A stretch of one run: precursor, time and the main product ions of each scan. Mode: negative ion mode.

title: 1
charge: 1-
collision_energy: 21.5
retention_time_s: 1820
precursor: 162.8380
mz: [51.9026, 56.0040, 61.9870, 118.9914, 119.0492, 162.8382]
intensity: [19, 21, 27, 56, 107, 999]

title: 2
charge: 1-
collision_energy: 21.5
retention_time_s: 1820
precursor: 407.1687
mz: [53.6436, 54.1893, 55.3081, 57.1472, 63.7559, 66.6626, 68.9944, 70.4833, 74.7242, 78.6013, 112.9842, 130.7013, 135.0564, 185.4296, 284.4303]
intensity: [41, 49, 37, 35, 40, 38, 62, 293, 46, 37, 999, 48, 42, 45, 46]

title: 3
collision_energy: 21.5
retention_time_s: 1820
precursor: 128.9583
mz: [57.9915, 61.9867, 70.0254, 83.0489, 85.0281, 94.0546, 101.0229]
intensity: [190, 252, 170, 199, 999, 187, 354]

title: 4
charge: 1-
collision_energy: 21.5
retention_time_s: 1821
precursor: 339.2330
mz: [163.1114, 339.2329]
intensity: [36, 999]

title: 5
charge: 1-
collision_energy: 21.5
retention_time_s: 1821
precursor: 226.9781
mz: [68.9942, 112.9842]
intensity: [70, 999]

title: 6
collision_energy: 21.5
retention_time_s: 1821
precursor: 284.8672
mz: [112.9844, 133.9387, 158.8898, 252.8770, 284.8668]
intensity: [53, 14, 66, 999, 37]

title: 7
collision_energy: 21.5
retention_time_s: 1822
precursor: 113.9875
mz: [57.0332, 59.0487, 67.0456, 68.9943, 69.9976, 97.9299, 102.9695, 113.9876]
intensity: [26, 44, 15, 999, 811, 33, 15, 171]

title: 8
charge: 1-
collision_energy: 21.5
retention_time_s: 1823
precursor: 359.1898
mz: [70.9034, 70.9068, 112.9839, 233.1655, 268.7024, 295.1819]
intensity: [999, 226, 362, 867, 169, 505]

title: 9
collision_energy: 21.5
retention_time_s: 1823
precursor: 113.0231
mz: [59.0487, 68.9942]
intensity: [24, 999]

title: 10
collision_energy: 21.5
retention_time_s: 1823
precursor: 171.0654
mz: [55.0706, 68.9941, 69.9423, 69.9465, 74.9605, 76.9561, 83.0489, 109.0644, 112.9842, 116.8743, 126.8804, 127.0752, 127.1113, 134.8931, 171.0653]
intensity: [54, 109, 527, 147, 431, 474, 118, 118, 999, 63, 103, 921, 164, 63, 557]

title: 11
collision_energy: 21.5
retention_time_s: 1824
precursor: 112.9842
mz: [59.0487, 68.9942, 70.0487, 112.9842]
intensity: [19, 999, 18, 100]

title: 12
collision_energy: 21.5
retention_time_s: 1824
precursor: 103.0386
mz: [57.0331, 59.0486, 61.9869, 103.0388]
intensity: [999, 241, 115, 285]

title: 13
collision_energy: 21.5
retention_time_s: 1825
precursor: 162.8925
mz: [91.0206, 113.9389, 118.9911, 119.0492, 162.8926]
intensity: [30, 18, 45, 86, 999]

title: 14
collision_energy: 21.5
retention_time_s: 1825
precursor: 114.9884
mz: [68.9943, 69.9975, 71.0122, 71.0786, 97.9304, 99.9243, 114.9884]
intensity: [999, 54, 149, 55, 74, 637, 139]

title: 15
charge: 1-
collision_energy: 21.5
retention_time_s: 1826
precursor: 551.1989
mz: [68.9942, 69.8895, 69.8936, 112.9842]
intensity: [110, 56, 10, 999]

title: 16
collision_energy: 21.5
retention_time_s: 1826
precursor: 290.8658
mz: [164.8883, 247.1686, 258.8758, 258.9050, 290.8656]
intensity: [99, 10, 999, 11, 34]

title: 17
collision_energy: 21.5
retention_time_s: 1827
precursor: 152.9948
mz: [59.0646, 78.9575, 81.0331, 95.9185, 109.0281, 152.9947]
intensity: [38, 179, 53, 41, 49, 999]

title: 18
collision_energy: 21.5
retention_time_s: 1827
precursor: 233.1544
mz: [83.0490, 99.9246, 100.9246, 112.9844, 115.9192, 116.9199, 137.0031, 138.9988, 157.8844, 158.8842, 158.9741, 159.0653, 159.8928, 176.9415, 187.9393, 188.9416, 200.8654, 200.9391, 201.8647, 201.9403, 215.1555, 233.1520]
intensity: [15, 10, 15, 79, 11, 9, 18, 241, 16, 16, 11, 26, 32, 10, 11, 53, 46, 77, 37, 86, 12, 999]

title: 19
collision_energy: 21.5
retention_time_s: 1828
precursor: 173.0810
mz: [59.0123, 76.9573, 78.9529, 111.0801, 112.9842, 127.1115, 129.0546, 129.0906, 129.8784, 173.0810]
intensity: [56, 28, 40, 577, 96, 28, 41, 56, 32, 999]

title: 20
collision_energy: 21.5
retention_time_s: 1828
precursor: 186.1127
mz: [69.9040, 112.9843, 115.9201, 125.0959, 142.0941, 142.8966, 158.8920, 169.0850, 186.1127]
intensity: [184, 23, 18, 651, 26, 69, 128, 28, 999]

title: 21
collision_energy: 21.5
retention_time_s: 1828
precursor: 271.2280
mz: [52.9950, 59.0122, 68.9940, 72.9108, 112.9842, 177.8441, 178.9373, 226.9772, 238.8691, 271.2279]
intensity: [17, 28, 36, 14, 812, 74, 21, 32, 24, 999]

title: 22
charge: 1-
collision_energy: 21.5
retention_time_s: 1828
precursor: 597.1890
mz: [100.9322, 112.9845, 115.9193, 133.0680, 158.9743, 273.0908, 515.6055, 517.0468]
intensity: [205, 140, 541, 43, 999, 45, 51, 48]

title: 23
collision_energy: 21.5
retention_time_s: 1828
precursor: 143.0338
mz: [61.9869, 70.9757, 88.9814, 99.0434, 113.9246]
intensity: [422, 999, 280, 485, 380]

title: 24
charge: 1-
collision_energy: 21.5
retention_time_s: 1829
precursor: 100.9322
mz: [61.9656, 100.9321]
intensity: [21, 999]

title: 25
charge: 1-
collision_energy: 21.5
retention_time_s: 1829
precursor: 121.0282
mz: [70.5674, 70.6954, 88.8417, 94.0282, 115.0402, 121.0282]
intensity: [17, 134, 22, 45, 17, 999]

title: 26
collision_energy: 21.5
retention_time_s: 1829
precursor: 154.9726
mz: [58.9899, 60.9856, 68.9942, 70.9021, 70.9062, 70.9096, 101.0368, 104.9172, 111.0438, 111.0803, 112.9842, 127.0028, 154.9725]
intensity: [122, 264, 188, 26, 32, 13, 19, 12, 30, 30, 999, 13, 26]

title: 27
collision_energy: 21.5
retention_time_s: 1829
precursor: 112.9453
mz: [59.0488, 68.9942]
intensity: [25, 999]

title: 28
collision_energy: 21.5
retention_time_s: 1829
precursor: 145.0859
mz: [63.0539, 83.0487, 99.0802, 99.9244, 100.9321, 101.0594, 115.9193, 116.9193, 116.9269, 119.9089, 145.0856]
intensity: [33, 300, 184, 47, 316, 336, 999, 122, 41, 35, 240]

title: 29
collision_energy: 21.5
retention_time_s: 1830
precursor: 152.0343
mz: [78.9574, 108.0439, 122.0359, 152.0342]
intensity: [57, 62, 45, 999]

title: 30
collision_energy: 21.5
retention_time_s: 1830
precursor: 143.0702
mz: [61.9868, 112.9531, 113.9251, 143.0698]
intensity: [999, 543, 912, 813]

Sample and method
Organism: Solanum lycopersicum
MS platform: Thermo Q Exactive Plus Orbitrap
Preparation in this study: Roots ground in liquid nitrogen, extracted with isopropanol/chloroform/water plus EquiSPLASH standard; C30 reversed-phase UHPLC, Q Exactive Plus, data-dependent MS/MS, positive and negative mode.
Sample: strain: Moneymaker; method: C30 reversed phase, negative mode; treatment: control (no waterlogging); material: roots; extract: isopropanol/chloroform/methanol lipid extraction
Study: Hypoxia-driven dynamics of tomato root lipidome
